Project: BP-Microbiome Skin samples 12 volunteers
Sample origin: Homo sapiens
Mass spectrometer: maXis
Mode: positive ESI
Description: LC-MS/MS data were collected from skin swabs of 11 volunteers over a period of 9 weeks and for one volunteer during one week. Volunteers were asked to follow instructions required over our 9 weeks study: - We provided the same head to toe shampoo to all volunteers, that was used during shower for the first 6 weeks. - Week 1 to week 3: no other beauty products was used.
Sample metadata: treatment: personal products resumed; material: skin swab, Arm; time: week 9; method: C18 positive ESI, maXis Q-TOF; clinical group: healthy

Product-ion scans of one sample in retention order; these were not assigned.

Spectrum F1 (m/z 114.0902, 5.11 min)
114.090, 1.00
91.541, 0.18

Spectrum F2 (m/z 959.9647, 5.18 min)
959.975, 1.00
487.018, 0.63
475.227, 0.59
438.105, 0.53
410.231, 0.51
261.107, 0.49
374.198, 0.49
279.153, 0.47
760.732, 0.46
543.141, 0.42
577.192, 0.42
559.336, 0.38
629.337, 0.38
698.032, 0.38
793.431, 0.36
339.117, 0.35
683.398, 0.35
957.672, 0.35

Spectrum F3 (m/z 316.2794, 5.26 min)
254.246, 1.00
149.062, 0.47
269.764, 0.39
298.262, 0.39
161.130, 0.36
246.224, 0.34
177.020, 0.34
263.076, 0.33
197.156, 0.31
115.075, 0.29
169.166, 0.25
280.237, 0.24
297.205, 0.20
183.000, 0.17
189.103, 0.14
110.105, 0.11

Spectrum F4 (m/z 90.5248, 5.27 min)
79.018, 1.00
88.019, 0.76

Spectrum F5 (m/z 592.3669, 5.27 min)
227.120, 1.00
377.118, 0.86
387.233, 0.74
399.242, 0.67
108.095, 0.59
110.105, 0.59
431.205, 0.56
235.177, 0.55
139.045, 0.54
259.112, 0.53
109.114, 0.51
221.146, 0.51
388.234, 0.51
305.213, 0.50
282.090, 0.49
296.144, 0.49
81.878, 0.47
246.143, 0.47

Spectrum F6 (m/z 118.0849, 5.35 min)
118.085, 1.00
116.970, 0.25
118.252, 0.16

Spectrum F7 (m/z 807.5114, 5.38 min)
393.313, 1.00
394.308, 0.40
290.242, 0.27
335.304, 0.27
437.196, 0.21
289.216, 0.16
805.370, 0.15
613.170, 0.14
365.136, 0.12
267.119, 0.12
268.261, 0.12
510.035, 0.12
227.126, 0.11
269.261, 0.11
401.123, 0.11
355.817, 0.11
336.301, 0.10
645.427, 0.10

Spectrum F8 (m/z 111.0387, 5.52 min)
87.005, 1.00
100.032, 0.94
101.026, 0.93
79.023, 0.85
102.031, 0.58

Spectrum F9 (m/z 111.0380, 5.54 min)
100.031, 1.00
88.024, 0.45
97.101, 0.12

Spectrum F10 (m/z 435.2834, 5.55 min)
310.673, 1.00
217.144, 0.81
143.090, 0.65
371.132, 0.65
388.679, 0.64
306.082, 0.61
401.298, 0.60
430.128, 0.60
395.145, 0.58
417.276, 0.58
155.148, 0.54
401.250, 0.53
415.126, 0.53
123.036, 0.49
337.106, 0.47
120.091, 0.46
407.133, 0.46
432.130, 0.46

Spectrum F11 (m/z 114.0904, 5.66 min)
114.090, 1.00
103.543, 0.09

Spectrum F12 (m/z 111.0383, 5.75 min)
88.020, 1.00
97.027, 0.63
99.010, 0.33
111.042, 0.30
92.050, 0.25
106.030, 0.18
91.026, 0.15
109.052, 0.05
